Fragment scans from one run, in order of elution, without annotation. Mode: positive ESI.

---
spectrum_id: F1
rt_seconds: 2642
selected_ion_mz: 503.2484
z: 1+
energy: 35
data:
  486.2518: 999
  324.2147: 965
  422.8133: 597
  323.2751: 485
  487.1826: 457
  371.9719: 391
  312.1494: 275
  210.0591: 265
  468.5113: 215
  459.0837: 186
  342.1686: 184
  340.6952: 176
  395.0700: 172
  442.2091: 171
  380.8668: 158
  242.1155: 156
  300.9155: 147
  193.0849: 135
  373.2412: 125
  161.1499: 122
  495.0927: 118
  443.2486: 110
  311.2266: 100
  456.3565: 97
  473.1529: 92
  234.1946: 91
  162.9170: 88
  325.1993: 84

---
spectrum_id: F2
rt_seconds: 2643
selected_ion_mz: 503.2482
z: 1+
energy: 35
data:
  486.1127: 999
  324.2225: 729
  486.9406: 274
  192.2109: 269
  325.1616: 241
  476.3887: 230
  335.0752: 214
  438.1015: 197
  323.0412: 187
  458.9766: 187
  371.6699: 180
  469.2688: 156
  468.0567: 151
  238.8051: 147
  373.2135: 136
  460.0735: 135
  366.0969: 127
  423.2758: 116
  495.8385: 114
  210.2151: 112
  179.0210: 107
  294.3313: 106
  406.1938: 105
  217.0607: 99
  235.1324: 99
  342.3333: 98
  442.3579: 96
  271.1556: 96

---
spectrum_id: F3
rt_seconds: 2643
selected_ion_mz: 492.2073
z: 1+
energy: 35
data:
  276.9818: 999
  331.1932: 238
  180.9821: 232
  474.2057: 203
  295.0802: 122
  325.1511: 122
  329.2232: 107
  360.3101: 91
  205.1027: 77
  306.9987: 68
  267.1164: 55
  294.0680: 55
  447.3889: 50
  438.7969: 50
  240.8952: 49
  482.9142: 45
  314.3185: 45
  375.1183: 42
  148.9420: 38
  475.1826: 37
  342.8592: 35
  404.2460: 34
  285.0383: 26
  264.9656: 26
  341.8810: 24
  362.4061: 24
  209.0163: 24
  313.3250: 23

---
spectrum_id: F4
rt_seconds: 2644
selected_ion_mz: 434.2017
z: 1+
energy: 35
data:
  416.1417: 999
  368.0977: 420
  314.1294: 338
  380.0839: 310
  398.4075: 216
  338.2398: 156
  420.3505: 124
  397.6974: 122
  415.1332: 115
  273.3311: 93
  406.3812: 69
  342.1844: 66
  391.0500: 63
  386.2225: 57
  283.8378: 52
  343.2393: 49
  203.1099: 46
  341.3989: 44
  390.1502: 44
  270.8212: 43
  249.3090: 43
  295.2750: 37
  160.9133: 31
  310.3025: 28
  361.4345: 25
  276.9873: 25

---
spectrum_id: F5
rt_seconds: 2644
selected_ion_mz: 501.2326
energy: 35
data:
  483.1867: 999
  455.1973: 183
  484.2899: 88
  465.2327: 76
  457.3197: 64
  473.2973: 56
  305.1551: 50
  339.1204: 30
  437.2496: 22
  245.1589: 21
  456.2612: 17
  333.1753: 13
  287.1747: 12
  269.2394: 12
  289.2452: 11
  303.2485: 11
  215.1613: 11
  395.1350: 11
  409.1466: 10

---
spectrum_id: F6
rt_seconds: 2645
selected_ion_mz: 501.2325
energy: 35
data:
  483.1447: 999
  455.3103: 188
  465.2097: 60
  484.3053: 56
  473.1864: 53
  457.4298: 53
  339.2742: 46
  305.1925: 42
  287.1213: 37
  245.1195: 31
  437.3011: 20
  277.1685: 16
  456.2178: 13
  468.8406: 12
  235.1860: 11
  439.3488: 10

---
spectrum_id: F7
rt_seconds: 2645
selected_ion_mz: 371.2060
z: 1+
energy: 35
data:
  354.1699: 999
  209.2307: 599
  210.0381: 562
  281.2811: 501
  349.9183: 302
  354.9726: 215
  329.0705: 214
  358.2954: 195
  202.9554: 158
  310.0986: 139
  266.3247: 117
  222.8922: 105
  302.1602: 81
  183.1483: 72
  138.9314: 60
  128.0917: 60
  163.1810: 60
  181.1825: 60
  248.8813: 55
  227.0163: 54
  353.1469: 51
  336.3620: 51
  136.9669: 51
  340.7764: 47
  299.9967: 46
  261.1259: 46
  229.1360: 34

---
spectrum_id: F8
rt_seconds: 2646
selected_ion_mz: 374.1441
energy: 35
data:
  338.8431: 999
  320.8880: 462
  126.9683: 210
  356.3173: 196
  249.0664: 130
  216.9741: 128
  319.7365: 95
  230.8457: 86
  171.1639: 78
  247.9698: 73
  134.0432: 72
  303.0087: 72
  194.8503: 63
  312.3541: 55
  199.1545: 51
  234.7839: 50
  162.1426: 42
  365.3308: 38
  175.2126: 36
  157.1636: 34
  109.0186: 28
  266.1238: 26
  145.1401: 20
  355.1628: 20
  246.3009: 18
  175.9244: 17
  188.9712: 17
  275.0419: 17

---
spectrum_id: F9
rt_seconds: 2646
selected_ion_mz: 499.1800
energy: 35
data:
  481.1980: 999
  463.2463: 334
  455.3089: 130
  482.3719: 59
  451.2791: 25
  484.1475: 22
  337.3041: 18
  411.2602: 17
  288.9449: 17
  335.0750: 16
  377.3676: 16
  313.0859: 13
  471.3016: 13
  331.3007: 12
  453.3546: 11
  203.1098: 11
  325.3478: 11

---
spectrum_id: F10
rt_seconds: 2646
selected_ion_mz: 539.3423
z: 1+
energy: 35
data:
  521.2529: 999
  495.2489: 559
  377.0238: 264
  359.2076: 169
  493.4006: 144
  503.2668: 137
  522.2941: 111
  353.9081: 106
  504.1978: 99
  530.9337: 91
  315.0602: 75
  342.0486: 74
  451.0934: 72
  421.2376: 71
  474.8657: 71
  198.0299: 64
  467.4649: 58
  273.2727: 58
  288.6879: 56
  482.4257: 55
  335.1783: 52
  481.5469: 51
  340.8079: 51
  229.2727: 49
  399.9638: 48
  319.2392: 43
  347.0468: 41
  323.1527: 40

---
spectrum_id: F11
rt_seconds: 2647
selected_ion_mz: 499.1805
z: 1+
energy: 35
data:
  481.2437: 999
  463.3048: 258
  455.1957: 173
  482.2592: 70
  437.3562: 34
  203.1407: 23
  453.3524: 22
  353.1813: 19
  445.2937: 19
  343.3935: 19
  334.9594: 17
  410.0070: 15
  205.1489: 14
  377.1984: 14
  289.0618: 14
  441.1473: 14
  459.2736: 14
  351.0731: 13
  317.3248: 12
  223.1014: 10
  439.4716: 10
  215.0898: 10

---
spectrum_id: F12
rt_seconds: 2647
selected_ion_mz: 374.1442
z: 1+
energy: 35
data:
  339.0703: 999
  321.1012: 376
  126.9964: 282
  320.3777: 266
  230.8551: 219
  217.0483: 180
  303.0138: 161
  356.2979: 149
  198.9610: 145
  249.1296: 132
  194.8272: 89
  248.2537: 84
  266.1213: 82
  175.1304: 82
  170.9799: 79
  355.1983: 78
  188.9803: 67
  283.8223: 49
  144.9107: 41
  328.1665: 38
  156.9290: 38
  158.9104: 28
  148.9782: 27
  108.8424: 26
  173.1382: 25
  129.0430: 24
  365.1908: 22
  235.0692: 22

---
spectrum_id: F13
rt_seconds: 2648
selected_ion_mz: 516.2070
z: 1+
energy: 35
data:
  498.8600: 999
  481.0427: 290
  335.0128: 269
  386.0646: 101
  368.2083: 89
  497.8185: 89
  317.1682: 88
  298.9944: 83
  173.0732: 45
  387.0914: 42
  334.3798: 41
  309.1656: 39
  369.1043: 31
  472.3341: 28
  457.3119: 26
  281.0499: 26
  440.1029: 22
  232.9384: 21
  238.9985: 20
  251.1528: 18
  336.7433: 17
  441.3533: 13
  435.3339: 13
  253.2574: 11
  444.2488: 10

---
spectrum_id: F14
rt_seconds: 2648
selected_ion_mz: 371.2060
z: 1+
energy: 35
data:
  354.2029: 999
  355.1416: 946
  210.0247: 427
  309.2757: 281
  326.0238: 247
  192.1458: 186
  341.2201: 177
  246.0862: 164
  344.2045: 143
  348.2579: 131
  327.0044: 95
  208.9366: 94
  328.1699: 90
  321.3597: 88
  167.1184: 83
  329.0205: 80
  283.8916: 80
  345.0437: 77
  296.0259: 76
  322.3926: 74
  286.0378: 73
  274.8976: 63
  227.0154: 61
  173.1044: 61
  294.1396: 60
  307.0738: 59
  189.1546: 59
  191.2096: 58

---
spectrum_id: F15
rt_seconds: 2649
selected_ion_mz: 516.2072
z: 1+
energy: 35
data:
  498.8130: 999
  334.9636: 270
  481.1776: 251
  498.1647: 173
  316.9546: 139
  299.1264: 111
  480.5535: 68
  497.4938: 67
  368.2108: 55
  385.9742: 54
  309.0457: 52
  387.1531: 49
  172.9560: 40
  369.3336: 34
  445.2223: 28
  281.1445: 27
  440.0718: 27
  233.0878: 24
  253.0652: 23
  472.2543: 19
  239.0679: 18
  470.7813: 18
  456.1476: 17
  455.3155: 15
  452.1857: 15
  337.0336: 15
  441.0152: 15
  234.9794: 14

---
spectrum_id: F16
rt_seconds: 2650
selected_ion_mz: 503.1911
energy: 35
data:
  323.2235: 999
  311.1848: 495
  485.2289: 421
  341.0738: 301
  191.1295: 115
  161.0974: 92
  291.1432: 88
  459.1634: 85
  175.0390: 82
  209.1229: 58
  173.2236: 50
  443.0179: 44
  278.9909: 43
  179.0554: 41
  187.0485: 39
  441.2707: 36
  458.1841: 36
  467.4765: 33
  305.2965: 30
  217.1020: 29
  251.2490: 26
  271.1837: 25
  494.2377: 24
  471.2161: 23
  294.2646: 20
  466.8025: 19
  437.1070: 18
  382.8318: 18

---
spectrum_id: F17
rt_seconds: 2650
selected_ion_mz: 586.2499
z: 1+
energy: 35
data:
  568.3066: 999
  406.3895: 359
  424.4681: 315
  567.2136: 272
  407.3555: 257
  542.3456: 193
  569.5742: 186
  454.3517: 185
  506.4279: 110
  496.0860: 108
  523.8531: 101
  404.2490: 90
  515.8975: 84
  455.3174: 80
  557.2569: 76
  492.5442: 76
  467.1796: 74
  285.2132: 71
  522.0568: 70
  283.2076: 70
  550.0642: 61
  389.0899: 60
  482.5576: 58
  531.7828: 57
  538.4817: 56
  321.0940: 56
  398.8145: 54
  408.0027: 54

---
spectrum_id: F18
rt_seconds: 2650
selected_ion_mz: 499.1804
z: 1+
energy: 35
data:
  482.1639: 999
  464.2779: 299
  483.3327: 271
  454.4108: 71
  491.5331: 48
  338.1413: 46
  455.3921: 43
  456.3441: 32
  473.2708: 31
  441.3297: 28
  463.4189: 27
  484.1980: 21
  321.2773: 20
  369.2230: 18
  472.4229: 18
  442.2208: 17
  332.2280: 17
  187.1469: 17
  410.0850: 16
  391.1084: 15
  437.1025: 14
  433.7429: 14
  382.3278: 13
  396.6885: 13
  349.2642: 13
  364.0623: 12
  298.8414: 12
  450.0693: 11

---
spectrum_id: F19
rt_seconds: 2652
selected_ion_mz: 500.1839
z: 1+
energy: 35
data:
  482.1522: 999
  464.2390: 401
  483.1353: 245
  454.2940: 81
  419.2616: 59
  455.3610: 47
  456.1592: 44
  491.2533: 39
  368.2537: 35
  299.1896: 34
  486.0372: 29
  410.9272: 29
  234.0549: 28
  392.8483: 24
  472.1877: 23
  434.1853: 23
  319.0528: 22
  316.1114: 21
  451.2194: 21
  465.1776: 21
  168.2186: 20
  335.2265: 20
  473.1658: 19
  394.2500: 18
  330.2357: 17
  322.9385: 16
  492.4775: 16
  422.2829: 15

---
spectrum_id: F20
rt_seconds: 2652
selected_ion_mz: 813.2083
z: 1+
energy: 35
data:
  795.2242: 999
  663.1039: 527
  271.0948: 379
  681.1633: 305
  794.5830: 124
  519.0463: 80
  645.0338: 67
  651.1566: 55
  776.9897: 46
  633.1749: 45
  433.0699: 44
  741.2115: 15
  777.6224: 15
  769.4145: 13
  759.3348: 12
  565.0987: 12
  705.3480: 12
  403.0778: 11
  781.3829: 11
  637.3770: 10

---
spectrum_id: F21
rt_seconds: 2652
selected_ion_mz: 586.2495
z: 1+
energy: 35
data:
  568.2327: 999
  567.3008: 377
  569.3011: 189
  424.2169: 89
  529.3486: 63
  496.1822: 47
  527.5950: 46
  512.5621: 44
  424.9178: 42
  407.3844: 39
  453.6791: 38
  248.8641: 37
  494.6759: 34
  541.4238: 33
  401.1973: 32
  423.1868: 28
  508.2798: 26
  340.4149: 26
  576.7197: 23
  416.6737: 22
  337.0281: 21
  292.0977: 21
  397.0789: 21
  504.7846: 20
  435.3434: 20
  489.8847: 19
  399.3347: 19
  451.2945: 19

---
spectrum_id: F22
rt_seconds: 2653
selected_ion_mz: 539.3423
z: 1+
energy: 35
data:
  521.2923: 999
  503.3970: 818
  504.1608: 813
  377.2659: 364
  495.3307: 337
  312.1403: 311
  323.1741: 214
  479.2127: 207
  522.2950: 198
  311.2322: 195
  342.1855: 173
  324.1617: 142
  502.7244: 140
  359.2470: 131
  477.1736: 112
  449.0910: 86
  507.2193: 79
  363.2577: 74
  328.6830: 72
  448.1063: 69
  305.0114: 67
  360.7108: 53
  278.8951: 51
  271.2284: 50
  437.4973: 50
  475.3364: 49
  485.2255: 48
  398.7537: 47

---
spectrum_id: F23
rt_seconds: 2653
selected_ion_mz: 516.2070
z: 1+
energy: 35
data:
  387.0366: 999
  369.2313: 768
  499.8449: 555
  473.1428: 370
  499.0417: 360
  441.0896: 168
  481.9946: 167
  239.1362: 150
  180.9825: 108
  335.0738: 90
  336.0718: 67
  300.1218: 54
  480.9692: 42
  317.0695: 40
  489.1712: 38
  311.1032: 36
  349.2689: 34
  299.0138: 34
  508.1642: 30
  451.3378: 27
  355.2188: 26
  163.1171: 22
  457.2021: 20
  309.0621: 20
  459.3152: 18
  190.9853: 18
  283.1888: 18
  485.6665: 17

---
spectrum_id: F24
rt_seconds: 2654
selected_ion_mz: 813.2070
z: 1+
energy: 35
data:
  795.0588: 999
  663.1093: 521
  271.0676: 330
  681.0950: 208
  519.0527: 69
  433.1927: 54
  651.1021: 50
  777.2625: 43
  645.2109: 43
  403.2729: 17
  633.2957: 17
  767.4750: 13
  615.2005: 10

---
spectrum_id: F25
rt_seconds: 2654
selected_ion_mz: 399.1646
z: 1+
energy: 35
data:
  381.1606: 999
  259.1804: 314
  212.9176: 188
  267.1430: 173
  277.1066: 172
  207.1163: 142
  363.2025: 139
  230.9729: 130
  353.2150: 123
  193.0641: 110
  382.1142: 97
  161.0983: 91
  198.8437: 85
  239.2927: 82
  181.0121: 81
  372.2040: 80
  151.1584: 77
  122.9362: 75
  352.2429: 74
  275.0146: 57
  249.0766: 56
  133.0914: 55
  163.0843: 50
  389.7704: 49
  191.0343: 47
  384.4469: 45
  339.1882: 45
  289.2447: 43

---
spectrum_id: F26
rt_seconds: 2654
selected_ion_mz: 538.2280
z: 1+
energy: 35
data:
  502.8576: 999
  311.1771: 373
  323.0626: 192
  502.1085: 154
  328.6862: 148
  341.1731: 129
  494.2600: 64
  290.1730: 53
  520.1265: 50
  279.2061: 42
  493.5325: 40
  521.1958: 28
  519.3492: 27
  476.1824: 19
  472.7491: 16
  324.8453: 15
  305.1881: 15
  485.0112: 13
  359.1490: 12
  486.3715: 12

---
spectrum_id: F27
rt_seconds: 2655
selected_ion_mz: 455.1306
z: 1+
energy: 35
data:
  411.1380: 999
  437.1917: 219
  436.4958: 81
  293.0389: 74
  305.1004: 59
  319.0587: 23
  409.2529: 21
  274.8817: 20
  369.1075: 19
  427.2740: 19
  422.0961: 18
  303.0749: 14
  289.1300: 14
  419.3488: 13
  373.3241: 12
  391.3071: 12
  433.0504: 12
  341.1777: 12
  215.1509: 12
  287.1618: 11
  279.2870: 11
  193.1173: 11
  245.2128: 10
  446.2849: 10
  435.2499: 10

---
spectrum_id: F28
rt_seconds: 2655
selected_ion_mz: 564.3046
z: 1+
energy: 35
data:
  511.0076: 999
  528.6730: 56
  235.0307: 46
  482.9470: 44
  336.9892: 41
  469.0056: 38
  293.1476: 37
  249.0367: 35
  546.2888: 34
  191.0373: 32
  279.0370: 29
  322.9521: 25
  203.1135: 22
  379.1640: 22
  422.9143: 18
  335.1768: 15
  547.2828: 14
  466.8999: 14
  204.9681: 14
  381.1937: 12
  320.9849: 11

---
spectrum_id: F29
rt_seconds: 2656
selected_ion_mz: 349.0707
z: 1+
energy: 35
data:
  245.0368: 999
  244.0078: 37

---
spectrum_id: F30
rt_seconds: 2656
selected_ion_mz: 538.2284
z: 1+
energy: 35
data:
  502.7670: 999
  311.1627: 431
  340.9407: 245
  323.1534: 144
  328.7328: 116
  279.1648: 56
  520.2017: 52
  494.2203: 51
  521.2421: 33
  290.0493: 28
  472.5333: 19
  501.0773: 17
  473.2743: 16
  217.1490: 15
  485.0654: 14
  271.8615: 13
  357.2529: 12
  492.8746: 11
  331.0598: 10
  365.2597: 10

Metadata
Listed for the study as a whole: Petroselinum crispum, blank sample
MS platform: LTQ-FT (Thermo Fisher Scientific)
Run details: tissue: shoot; cultivar: Paramount; organism: Petroselinum crispum; treatment: greenhouse grown, 15N labeled
Data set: LC-MS analysis of parsley
